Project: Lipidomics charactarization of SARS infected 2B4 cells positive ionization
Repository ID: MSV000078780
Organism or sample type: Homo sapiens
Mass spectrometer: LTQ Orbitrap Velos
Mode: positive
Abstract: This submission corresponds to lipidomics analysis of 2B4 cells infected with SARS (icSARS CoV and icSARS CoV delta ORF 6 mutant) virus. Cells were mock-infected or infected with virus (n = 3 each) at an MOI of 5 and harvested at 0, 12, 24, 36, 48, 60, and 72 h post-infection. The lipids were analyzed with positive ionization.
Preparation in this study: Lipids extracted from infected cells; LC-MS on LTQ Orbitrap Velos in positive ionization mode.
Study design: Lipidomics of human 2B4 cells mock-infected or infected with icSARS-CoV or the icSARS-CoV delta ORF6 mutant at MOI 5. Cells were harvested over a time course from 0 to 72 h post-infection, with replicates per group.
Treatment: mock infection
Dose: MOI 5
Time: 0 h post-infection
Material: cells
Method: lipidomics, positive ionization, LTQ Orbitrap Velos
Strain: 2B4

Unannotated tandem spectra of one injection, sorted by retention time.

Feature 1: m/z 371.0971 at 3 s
91.057	10
111.043	2
129.054	2
149.044	4
204.881	1
266.997	7
267.984	1
268.260	1
268.976	7
281.050	3
285.008	100
299.060	5
329.083	1
339.036	3
342.773	2
343.254	1
355.067	38

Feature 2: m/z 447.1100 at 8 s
91.057	7
107.966	17
119.085	17
128.952	7
149.044	31
151.041	13
158.963	15
164.920	16
174.936	10
261.071	15
326.982	10
341.015	7
342.015	7
343.013	49
344.990	7
359.026	16
360.027	15
361.023	100

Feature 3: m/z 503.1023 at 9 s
107.966	27
121.027	10
133.086	11
149.043	100
158.963	28
164.920	11
167.054	26
180.892	10
221.084	22
281.049	81
299.060	98
341.015	15
344.973	80
359.027	26
362.274	18
405.804	12
415.035	39
486.100	14

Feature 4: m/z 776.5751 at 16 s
184.097	35
392.200	17
577.570	44
591.597	67
603.526	15
635.156	10
710.519	12
713.501	26
715.404	19
723.713	12
732.325	19
739.043	26
741.547	18
755.419	13
758.398	100
759.298	82
760.419	12
767.419	16

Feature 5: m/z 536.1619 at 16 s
91.057	1
149.044	46
167.054	14
221.082	10
223.062	10
225.041	3
239.093	5
281.049	67
283.027	2
299.059	100
326.963	4
341.015	8
344.973	25
355.067	2
359.026	15
415.033	35
503.104	1
520.914	3

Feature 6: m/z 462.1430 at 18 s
277.175	2
345.282	4
360.320	2
371.924	2
388.328	3
402.110	2
416.257	2
417.427	3
418.345	3
427.291	2
434.268	3
439.867	4
443.152	3
444.120	20
445.167	100
446.238	3
453.221	10
456.919	2

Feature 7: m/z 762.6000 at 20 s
184.033	15
505.158	13
506.259	10
507.112	13
577.522	100
605.659	7
698.274	6
702.616	7
711.584	8
718.377	14
727.387	13
737.082	8
744.368	42
745.281	40
753.406	17
754.402	7
757.918	7
759.900	10

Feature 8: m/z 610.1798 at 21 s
91.057	4
149.044	13
167.054	4
221.083	26
225.040	2
239.093	12
266.997	2
268.976	3
281.049	13
285.008	37
299.060	20
339.037	1
344.974	5
355.067	100
400.981	10
415.033	8
418.991	5
425.319	2

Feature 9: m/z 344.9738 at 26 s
199.035	3
203.115	3
213.081	8
227.067	4
231.187	3
245.126	4
265.120	3
283.127	4
285.127	3
299.134	5
301.093	6
309.139	8
317.197	5
326.161	23
327.156	100
328.099	12
328.979	4
336.404	3

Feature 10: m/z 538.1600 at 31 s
281.040	7
283.043	8
433.238	6
478.281	6
493.387	8
494.281	12
502.285	10
503.279	8
505.132	23
519.365	45
520.300	95
521.184	100
526.397	14
527.087	6
528.560	20
529.245	14
529.924	15
532.181	7

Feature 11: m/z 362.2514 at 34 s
111.023	11
121.100	13
126.084	11
130.971	11
138.053	11
141.995	17
191.801	9
217.985	10
231.227	13
243.031	10
243.158	51
246.960	10
326.128	13
326.171	15
326.215	13
344.186	100
344.214	85
353.896	10

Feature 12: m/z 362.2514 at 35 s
243.097	3
264.147	2
300.172	4
302.185	5
307.177	5
308.345	3
316.184	3
318.079	6
319.175	4
320.085	4
326.158	36
327.047	13
334.262	5
344.150	100
345.095	29
346.120	3
353.237	8
362.248	7

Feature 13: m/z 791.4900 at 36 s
605.562	9
606.579	100
685.635	8
729.478	9
731.431	7
738.511	12
747.296	15
748.376	7
755.441	11
756.369	8
768.289	9
773.397	56
774.251	63
775.155	7
777.166	7
779.751	6
782.454	44
783.093	22

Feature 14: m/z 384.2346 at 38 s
285.217	4
310.146	4
324.184	8
325.360	4
338.264	5
339.325	4
340.179	6
341.161	5
342.003	5
348.428	9
349.249	6
356.134	9
365.287	13
366.222	100
367.174	43
368.085	4
375.241	12
378.864	4

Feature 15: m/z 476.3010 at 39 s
364.235	3
404.075	3
415.416	3
416.318	5
417.241	9
419.283	6
420.238	24
432.159	8
433.101	3
440.303	5
441.210	8
448.255	4
453.518	3
458.236	45
459.225	100
459.898	6
467.072	12
467.974	6

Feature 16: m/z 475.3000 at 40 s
91.058	15
95.084	14
101.059	17
117.954	16
119.085	79
120.088	43
135.079	28
186.825	13
189.781	17
307.108	41
363.170	100
398.311	17
419.233	43

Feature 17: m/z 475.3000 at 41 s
363.111	14
377.233	3
378.970	3
397.336	4
415.278	10
416.203	40
419.193	100
431.193	8
439.206	7
440.295	3
447.272	3
453.866	4
457.260	57
458.192	18
459.131	5
463.351	3
466.142	6
466.782	13

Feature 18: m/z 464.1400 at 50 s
95.000	18
129.868	19
161.178	22
176.027	22
199.070	23
215.971	24
278.337	22
339.188	22
356.309	23
404.939	100
444.101	22
446.005	31

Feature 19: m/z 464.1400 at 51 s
308.165	3
359.232	3
384.161	4
392.111	4
401.871	5
404.098	7
417.074	4
418.161	4
420.200	4
421.102	5
428.460	4
429.381	10
446.083	100
447.124	76
453.229	6
454.783	13
456.769	4
457.937	8

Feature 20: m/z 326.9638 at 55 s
95.085	3
97.101	1
98.984	66
109.101	1
120.046	2
123.116	1
132.833	1
133.085	2
153.069	2
174.991	14
229.100	1
233.035	3
250.997	1
251.044	1
285.008	2
308.060	4
312.939	1
326.961	100

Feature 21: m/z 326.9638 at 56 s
133.055	6
174.888	11
177.172	3
217.128	3
221.116	2
239.019	3
250.950	100
253.277	4
265.152	2
267.251	6
271.259	5
283.119	3
291.188	2
296.913	4
308.227	7
309.148	23
310.155	4
318.092	2

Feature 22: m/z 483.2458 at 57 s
124.990	6
171.098	4
199.077	7
227.061	21
367.191	4
383.447	5
397.135	5
411.342	4
415.192	59
421.238	5
423.193	13
439.298	10
447.209	7
465.094	100
466.123	34
472.056	7
474.497	16
475.295	4

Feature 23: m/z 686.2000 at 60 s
341.020	7
342.987	7
355.053	9
357.094	9
429.076	19
430.054	21
431.114	60
586.347	4
588.476	4
626.379	6
644.925	10
650.260	4
659.850	6
664.606	5
668.304	16
669.238	15
674.439	100
677.395	7

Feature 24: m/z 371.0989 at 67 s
91.057	16
101.059	5
111.043	7
129.054	4
133.085	5
149.044	6
169.023	3
171.940	3
253.778	3
266.999	6
268.261	17
268.975	11
281.049	5
285.007	100
299.060	9
329.080	6
353.228	5
355.063	5

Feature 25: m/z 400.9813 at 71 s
201.090	9
213.091	8
287.163	6
297.206	6
299.188	20
300.150	38
301.188	20
311.354	14
329.149	6
341.072	9
355.250	7
357.122	15
365.242	9
371.069	7
382.404	26
383.197	100
384.169	15
386.039	16

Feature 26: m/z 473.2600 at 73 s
310.383	6
375.218	12
399.185	7
411.136	17
413.037	31
415.404	7
417.207	21
427.250	9
429.207	20
431.168	26
437.038	8
438.235	8
442.090	8
443.367	8
455.136	100
456.187	37
464.520	34
465.542	10

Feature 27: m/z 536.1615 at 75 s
91.057	2
149.044	48
167.054	15
221.083	12
223.062	9
225.041	3
239.093	6
281.049	66
283.027	1
297.082	1
299.060	100
326.963	3
341.015	8
344.974	26
355.066	2
359.026	16
415.033	36
520.914	8

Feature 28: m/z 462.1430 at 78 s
345.275	4
355.232	1
361.446	2
371.302	2
377.184	1
402.334	3
408.372	2
416.264	4
418.219	3
426.995	4
431.131	5
443.463	7
444.301	32
445.120	100
446.428	2
448.497	2
453.367	11
456.016	2

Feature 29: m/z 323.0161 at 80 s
98.984	2
175.001	1
223.038	1
251.032	3
252.037	1
295.021	4
304.022	12
305.025	4
323.016	100

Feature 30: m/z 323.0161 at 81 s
149.119	7
209.174	12
210.963	18
213.009	7
225.075	10
249.052	8
263.202	8
267.105	7
277.288	9
287.250	8
287.968	14
292.694	10
293.328	7
295.148	14
304.351	38
305.281	100
306.165	36
313.949	14

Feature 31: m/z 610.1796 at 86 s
91.057	4
149.044	13
167.054	3
221.083	27
225.042	2
239.093	14
266.996	2
268.977	2
281.049	13
285.008	35
299.060	18
344.974	7
355.067	100
400.982	10
415.033	9
418.993	6
425.324	3
489.055	2

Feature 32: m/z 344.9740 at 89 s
229.033	2
233.118	12
234.834	3
285.008	3
288.297	3
289.256	2
299.178	2
301.038	4
308.284	2
309.150	7
313.248	5
314.903	4
317.198	2
326.117	14
327.132	100
328.153	12
328.944	12
336.188	2

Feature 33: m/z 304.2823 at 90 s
91.032	6
122.033	46
193.094	7
245.161	7
256.264	45
257.244	7
258.280	11
259.172	6
260.190	10
260.950	5
261.979	8
263.167	7
269.160	7
275.980	6
280.760	5
286.189	100
287.067	95
287.986	14

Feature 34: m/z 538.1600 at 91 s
149.044	68
151.040	18
167.054	16
221.083	13
281.049	54
282.050	24
283.047	52
299.060	86
300.060	37
301.057	100
344.973	12
346.971	28
361.022	17
416.037	10
417.032	56
460.948	21
521.914	35
522.913	24

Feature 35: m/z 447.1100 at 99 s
141.161	2
289.168	3
307.153	3
342.274	3
343.057	2
385.227	3
387.217	2
403.188	2
411.270	2
415.344	2
416.304	3
428.161	3
429.134	31
430.060	12
431.090	100
432.252	2
438.126	3
438.801	6

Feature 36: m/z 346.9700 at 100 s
108.044	100
178.974	3
218.113	4
238.084	4
269.975	11
271.963	3
311.040	9
329.050	37

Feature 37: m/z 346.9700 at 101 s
195.174	2
234.252	3
239.079	6
240.073	3
254.100	3
273.315	3
282.302	3
285.132	6
287.098	5
289.703	4
291.142	4
301.226	3
303.207	8
319.183	3
327.287	2
329.008	100
330.137	5
338.400	3

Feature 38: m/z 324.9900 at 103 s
165.088	82
226.250	65
252.036	68
255.155	50
269.127	100
296.024	63
297.008	100
309.960	75
313.002	90

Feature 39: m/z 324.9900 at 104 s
133.071	7
151.129	7
193.249	5
209.252	5
211.185	10
223.183	9
251.196	8
255.192	9
263.173	9
265.153	16
269.172	25
281.137	10
289.212	10
290.132	16
296.214	5
307.269	100
308.226	25
315.887	8

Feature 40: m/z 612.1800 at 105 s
91.056	11
149.043	19
221.083	28
223.078	12
239.093	15
281.049	13
282.048	9
285.008	32
286.009	11
287.005	21
299.060	12
301.056	12
355.067	55
356.068	38
357.064	100
402.982	10
417.032	10
420.991	11

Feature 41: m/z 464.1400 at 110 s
96.933	25
108.869	21
404.937	100
443.851	22
445.999	47
447.485	22

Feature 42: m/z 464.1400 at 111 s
123.076	5
339.303	6
345.310	5
402.267	6
404.058	7
404.994	6
418.272	6
419.308	4
420.181	8
422.068	6
428.372	13
433.470	7
446.221	100
447.157	94
448.318	4
455.082	14
455.683	11
459.013	4

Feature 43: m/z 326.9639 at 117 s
89.088	2
133.110	7
174.902	8
177.109	4
221.082	3
239.209	1
250.974	100
252.241	2
265.143	2
267.199	3
271.312	3
281.245	2
283.161	2
291.210	2
297.089	3
308.286	5
309.152	18
310.170	3

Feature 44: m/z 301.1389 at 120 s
97.089	5
159.044	5
171.047	6
219.191	5
227.147	69
235.254	5
240.265	33
241.111	6
245.024	5
246.185	4
255.205	24
257.120	6
259.112	12
263.243	4
265.184	9
271.081	8
283.198	100
284.133	25

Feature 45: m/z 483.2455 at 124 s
124.971	7
199.076	8
227.099	10
295.727	6
393.305	3
397.219	5
415.166	64
421.179	4
423.250	4
439.184	7
440.184	4
447.064	8
453.281	8
464.097	4
465.119	100
466.039	26
469.029	3
474.318	10

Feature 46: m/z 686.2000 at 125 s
341.043	12
341.987	5
343.025	7
355.139	15
357.126	20
371.161	6
429.166	49
430.082	36
431.077	100
501.457	7
588.419	5
642.363	14
644.231	7
654.670	8
667.518	6
668.399	12
669.413	14
674.383	39

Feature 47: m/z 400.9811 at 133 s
151.033	10
201.133	9
227.171	9
269.173	7
283.284	8
299.034	14
300.104	51
301.252	12
311.270	14
341.149	14
345.182	7
355.312	11
357.210	10
365.156	14
382.289	21
383.204	100
384.189	26
386.046	17

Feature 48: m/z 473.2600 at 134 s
341.088	7
400.202	8
410.935	10
412.114	8
413.133	46
415.250	14
416.111	14
417.240	23
421.148	7
427.311	13
429.410	43
430.452	7
431.087	39
451.439	11
455.147	100
456.177	43
464.396	36
468.219	6

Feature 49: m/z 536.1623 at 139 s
91.057	2
149.044	43
167.054	13
221.083	9
223.062	8
225.042	3
239.093	4
281.049	65
283.028	2
297.080	2
299.060	100
326.964	3
341.015	8
344.974	25
359.026	13
415.033	37
491.080	1
520.914	10

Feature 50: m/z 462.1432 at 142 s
237.952	2
267.211	2
342.285	2
398.219	2
402.234	2
404.314	2
416.279	6
418.265	6
421.070	2
427.159	3
431.026	3
434.458	3
439.938	3
443.432	4
444.143	24
445.118	100
453.524	6
454.356	2

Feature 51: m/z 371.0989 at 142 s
91.057	9
111.043	14
112.994	4
129.054	10
157.005	4
169.207	4
266.996	6
268.261	9
268.977	5
285.008	100
329.080	5
355.067	42

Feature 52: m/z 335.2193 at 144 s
93.915	7
109.101	4
109.927	5
149.022	15
158.105	5
184.910	5
318.130	5
335.216	100

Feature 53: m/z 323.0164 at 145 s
98.984	2
175.001	1
251.032	3
295.022	4
304.022	11
305.025	3
323.016	100

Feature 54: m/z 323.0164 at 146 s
131.097	4
210.980	17
213.026	6
221.123	6
263.170	7
266.999	10
277.182	15
278.073	4
279.220	4
281.980	5
286.156	5
291.358	5
295.254	12
296.062	7
302.249	4
304.129	14
305.240	100
306.110	19

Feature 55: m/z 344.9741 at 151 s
233.057	7
240.204	2
271.112	1
285.162	1
288.248	2
299.152	2
301.222	2
303.161	1
309.074	1
310.191	1
313.269	2
315.033	4
317.033	2
323.167	2
326.101	9
327.097	100
328.654	19
336.080	3

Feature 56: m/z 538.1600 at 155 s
280.981	5
281.991	3
283.015	8
339.308	2
353.161	3
433.209	2
494.270	2
502.311	1
505.069	31
516.067	2
519.473	4
520.171	22
521.112	100
522.112	3
522.978	2
528.562	2
529.783	3

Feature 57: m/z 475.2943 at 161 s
363.099	12
369.233	1
398.161	2
415.133	6
416.189	20
419.206	100
429.276	2
431.106	8
432.125	3
433.177	1
439.127	2
440.085	1
445.058	1
447.128	2
457.187	15
458.179	10
459.131	2
466.502	4

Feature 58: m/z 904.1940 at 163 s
403.238	13
417.355	10
533.559	10
701.997	10
719.773	22
824.769	17
841.340	9
845.283	15
867.908	10
873.974	40
874.586	27
876.653	16
882.463	14
886.400	48
887.215	100
892.580	25
895.277	20
896.332	14

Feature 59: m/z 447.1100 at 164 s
141.114	2
289.300	2
307.217	1
342.998	4
385.150	1
401.238	2
402.204	1
403.212	2
404.122	1
405.077	2
411.299	1
415.243	2
416.244	3
428.134	6
429.100	61
430.088	15
431.076	100
431.993	2

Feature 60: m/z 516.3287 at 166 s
373.185	6
437.040	8
457.169	7
458.335	6
460.325	19
470.350	10
471.298	7
472.259	17
473.307	13
474.153	7
481.277	14
486.817	6
489.161	9
490.109	7
498.223	73
499.231	100
500.045	17
507.586	21

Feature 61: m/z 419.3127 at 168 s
127.141	21
247.281	6
265.165	20
275.053	43
293.159	13
297.089	9
359.111	7
363.153	100
374.115	6
375.223	15
383.264	5
384.286	9
391.392	7
401.133	87
402.074	67
403.083	20
410.250	11
411.342	9

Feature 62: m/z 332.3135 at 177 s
122.108	34
150.012	8
253.042	10
253.994	23
255.068	11
256.082	8
270.092	10
284.303	18
286.164	9
288.097	16
289.142	9
290.179	44
297.165	18
302.903	11
304.085	8
314.128	100
315.191	68
332.314	75

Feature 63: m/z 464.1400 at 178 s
349.916	5
376.353	5
385.116	6
404.180	11
419.015	5
420.378	11
421.304	5
422.187	5
427.926	5
429.206	15
434.415	6
436.178	5
442.508	6
446.147	97
447.096	100
453.138	10
455.198	13
455.945	4

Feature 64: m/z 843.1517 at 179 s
101.005	4
108.032	5
168.069	6
189.926	5
243.040	6
250.257	6
274.730	6
301.873	6
401.945	6
411.058	74
412.042	100
482.708	5
588.810	7
624.387	5
808.111	31

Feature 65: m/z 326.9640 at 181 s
95.085	1
98.984	17
109.100	1
133.085	1
153.068	1
158.851	1
174.991	3
233.036	2
251.044	1
268.977	1
285.007	2
308.060	2
309.060	1
311.938	2
326.962	100

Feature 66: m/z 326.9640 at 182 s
133.014	6
174.965	8
213.145	3
250.967	100
252.192	3
253.166	4
267.239	6
271.151	3
282.202	3
283.216	5
285.165	3
291.102	3
296.973	5
299.173	3
308.198	10
309.168	35
310.155	5
318.050	3

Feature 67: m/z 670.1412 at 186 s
414.382	6
464.044	6
485.404	5
555.465	4
572.333	9
584.598	5
598.231	8
607.614	4
610.260	7
626.400	11
628.638	5
634.281	4
635.431	8
646.207	5
651.392	18
652.326	23
653.150	100
661.509	8

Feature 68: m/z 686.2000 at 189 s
341.221	6
342.014	7
343.004	13
355.141	14
355.995	10
357.021	15
429.081	55
430.067	38
431.045	100
642.578	6
644.035	5
645.434	6
651.488	9
668.428	14
669.341	11
674.509	15
677.200	8
678.463	4

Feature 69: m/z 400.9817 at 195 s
199.009	7
201.058	10
299.218	12
300.135	27
301.152	9
311.253	9
327.005	9
329.244	6
340.196	5
355.346	8
357.190	9
371.003	5
373.449	4
380.295	7
383.124	100
384.140	22
385.999	28
392.433	26

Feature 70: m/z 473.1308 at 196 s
273.118	5
314.731	5
333.116	5
373.830	5
375.227	7
410.664	10
413.017	100
417.381	17
427.340	8
428.237	9
429.248	8
431.050	88
454.273	6
455.258	68
456.275	18
463.945	15
464.710	21
473.124	37

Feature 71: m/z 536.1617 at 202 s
91.057	2
147.065	1
149.044	43
167.054	12
221.083	10
223.062	9
225.042	3
239.094	6
281.049	68
283.028	1
299.060	100
326.963	3
341.015	9
344.974	24
355.067	2
359.026	15
415.034	35
520.914	6

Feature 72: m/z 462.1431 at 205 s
376.959	1
416.218	2
417.191	2
418.338	2
419.176	2
426.932	4
432.352	3
440.062	2
444.108	18
445.107	100
447.273	1
453.109	5
453.887	3

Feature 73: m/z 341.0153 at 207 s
235.136	5
265.246	7
267.125	14
281.195	10
282.864	7
283.885	5
285.215	15
296.811	11
299.202	6
305.049	13
306.098	5
313.068	8
322.223	20
323.197	100
324.097	14
324.996	28
325.985	30
331.300	5

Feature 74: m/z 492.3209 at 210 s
247.839	8
351.324	8
429.344	9
430.219	10
433.157	8
436.216	17
439.252	8
446.405	8
448.226	8
449.245	10
457.453	13
474.155	88
475.297	100
476.251	10
480.037	8
483.076	20
484.124	38
486.045	9
